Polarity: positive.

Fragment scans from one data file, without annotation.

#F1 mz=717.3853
{488.1545, 100},
{474.5211, 96},
{443.4688, 87}

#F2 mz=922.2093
{580.8603, 100}

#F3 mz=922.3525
{848.7450, 100}

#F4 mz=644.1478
{462.2549, 100},
{644.1451, 73},
{598.3938, 59},
{481.3127, 59},
{596.3356, 56},
{470.2956, 51},
{632.2842, 48},
{614.3458, 45},
{594.3918, 44},
{452.2848, 43},
{539.7692, 41}

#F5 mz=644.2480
{456.2707, 100},
{590.5662, 98},
{591.8148, 95}

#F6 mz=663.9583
{481.3097, 100},
{499.3207, 87},
{598.3955, 85},
{485.3006, 62},
{539.2446, 56},
{575.3376, 56},
{481.3185, 55},
{596.3312, 50},
{597.3702, 45},
{413.2018, 43},
{475.2123, 41},
{471.3101, 37},
{504.7675, 37},
{616.8621, 36}

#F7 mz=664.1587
{598.3868, 100},
{470.2974, 99},
{661.3597, 95},
{664.1570, 94},
{499.3288, 87},
{462.2559, 87},
{481.3079, 84},
{627.4244, 69},
{596.3398, 69},
{427.2035, 66},
{662.3897, 65},
{634.3304, 65},
{594.3842, 65},
{609.6533, 64}

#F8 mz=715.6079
{470.2963, 100},
{462.2538, 90},
{481.3120, 81},
{598.3826, 62},
{596.3402, 55},
{485.3054, 38},
{715.6059, 31},
{703.4324, 31},
{499.3239, 27},
{452.2869, 24},
{580.3789, 21},
{541.3322, 21},
{597.3719, 20},
{697.3925, 20}

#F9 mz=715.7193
{499.3238, 100},
{481.3090, 98},
{598.3879, 68},
{462.2541, 63},
{541.3331, 60},
{715.7170, 57},
{596.3365, 43},
{470.2966, 40},
{485.3125, 37},
{675.3631, 28},
{452.2843, 25},
{426.1946, 24},
{594.3913, 23},
{523.3237, 23}

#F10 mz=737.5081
{462.2528, 100},
{481.3121, 77},
{499.3221, 63},
{715.3999, 57},
{598.3892, 56},
{470.2964, 53},
{722.4897, 51},
{726.4852, 50},
{596.3421, 45},
{727.4355, 41},
{575.3407, 37},
{733.3976, 36},
{539.2492, 29},
{640.2922, 28}

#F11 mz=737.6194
{462.2518, 100},
{499.3217, 94},
{481.3106, 89},
{470.2952, 77},
{598.3898, 69},
{485.3060, 66},
{596.3412, 66},
{715.3954, 64},
{737.6182, 39},
{413.2018, 39},
{703.4238, 35},
{557.2531, 33},
{627.4104, 30},
{722.4988, 30}

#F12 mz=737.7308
{462.2527, 100},
{481.3084, 76},
{598.3936, 69},
{596.3429, 63},
{731.9327, 61},
{722.4915, 60},
{413.2005, 60},
{530.3179, 51},
{569.2552, 50},
{407.7304, 49},
{678.1915, 48},
{610.3525, 48},
{735.5528, 47},
{732.4371, 47}

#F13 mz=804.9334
{462.2548, 100},
{499.3247, 100},
{804.9271, 86},
{470.2965, 82},
{715.3983, 73},
{598.3938, 67},
{627.4191, 59},
{594.3790, 53},
{740.4968, 45},
{485.3082, 44},
{596.3423, 39},
{481.3132, 39},
{726.4899, 37}

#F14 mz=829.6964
{462.2537, 100},
{715.3940, 76},
{481.3117, 74},
{598.3922, 69},
{499.3243, 58},
{594.3796, 57},
{413.2002, 55},
{470.2992, 50},
{814.4657, 49},
{612.4041, 35},
{474.2182, 28},
{485.3081, 25}

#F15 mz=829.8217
{499.3214, 100},
{715.4006, 89},
{413.2018, 83},
{481.3114, 77},
{462.2529, 50},
{598.3878, 48},
{485.3109, 42},
{740.4955, 42},
{470.2979, 40},
{829.8220, 33},
{640.2978, 33}

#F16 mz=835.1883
{481.3100, 100},
{637.6806, 91},
{717.5839, 89},
{592.2673, 85},
{779.6265, 82},
{467.1190, 78}

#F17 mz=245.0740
{245.0739, 100},
{69.9143, 11},
{143.0310, 9},
{59.9123, 2},
{125.0313, 2},
{91.9408, 1},
{121.0301, 1},
{176.9036, 1}

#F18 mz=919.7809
{470.2947, 100},
{715.3922, 90},
{873.8989, 85},
{462.2554, 75},
{873.4662, 73},
{474.2162, 65},
{452.2848, 55}

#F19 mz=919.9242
{462.2558, 100},
{715.4009, 95},
{598.3887, 48},
{697.3835, 36},
{442.1955, 34},
{832.4721, 33},
{851.0674, 29},
{474.2204, 29},
{470.3008, 27},
{870.0736, 26},
{485.3111, 25},
{481.3088, 24},
{803.2627, 22},
{627.4266, 22}

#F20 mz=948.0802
{413.2029, 100},
{462.2563, 79},
{740.5008, 72},
{902.2038, 55},
{481.3116, 53},
{832.4714, 52},
{499.3239, 52},
{918.4962, 51},
{883.4924, 51},
{716.3906, 43},
{855.5284, 43},
{594.3778, 43},
{715.3973, 42},
{470.2991, 41}

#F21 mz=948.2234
{715.3955, 100},
{462.2573, 81},
{413.2025, 39},
{934.0764, 36},
{931.4988, 29},
{832.4669, 29},
{602.3270, 29},
{833.4597, 28},
{728.3417, 28},
{918.1041, 23},
{541.3319, 22},
{530.7468, 22},
{481.3094, 21},
{519.0034, 21}

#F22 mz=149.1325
{116.9661, 100},
{80.9450, 83},
{139.9820, 34},
{98.9555, 25},
{65.0387, 9},
{144.9610, 9},
{63.9424, 7},
{121.0285, 6},
{115.9700, 5},
{121.0393, 4},
{79.9488, 4}

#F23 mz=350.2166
{70.0166, 100},
{69.9648, 80},
{195.1383, 42},
{194.1192, 31},
{206.9132, 14},
{69.0448, 13},
{195.9957, 13},
{262.7919, 12},
{195.1042, 12},
{61.9481, 10},
{241.7526, 10}

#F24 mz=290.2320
{194.1173, 100},
{141.0025, 24},
{195.1377, 13},
{195.1049, 13},
{98.9842, 9},
{231.1368, 9},
{77.9800, 8},
{232.0115, 8},
{275.2366, 7}

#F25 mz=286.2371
{195.1378, 100},
{139.0058, 89},
{174.9606, 35},
{98.9837, 20},
{194.1180, 15},
{129.0097, 14},
{196.0910, 10},
{62.9998, 6},
{131.0000, 5},
{116.9848, 5},
{64.9969, 4},
{181.1289, 4},
{124.9997, 4},
{75.0230, 3}

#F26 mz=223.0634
{209.0115, 100},
{73.0469, 28},
{91.0578, 18},
{196.9753, 13},
{223.0636, 12},
{207.0315, 11},
{169.0347, 10},
{214.9856, 10},
{151.0240, 7},
{191.0017, 6},
{171.0142, 4}

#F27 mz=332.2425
{98.9842, 100},
{194.1174, 26},
{195.1377, 18},
{195.1041, 16},
{54.0858, 13},
{77.9277, 11},
{195.1741, 11},
{123.9526, 10}

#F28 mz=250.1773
{98.9842, 100},
{81.0698, 6},
{67.0544, 5},
{195.1373, 4},
{95.0855, 4},
{250.1776, 4},
{79.0542, 3}

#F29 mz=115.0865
{70.0651, 100}

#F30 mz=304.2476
{195.1376, 100},
{226.8931, 84},
{194.1172, 56},
{69.9341, 49},
{180.8883, 38},
{195.1048, 35},
{195.1743, 31},
{196.0916, 10},
{72.9371, 9},
{195.9971, 9},
{132.0166, 9},
{208.8839, 9},
{195.9112, 9},
{197.8910, 8}
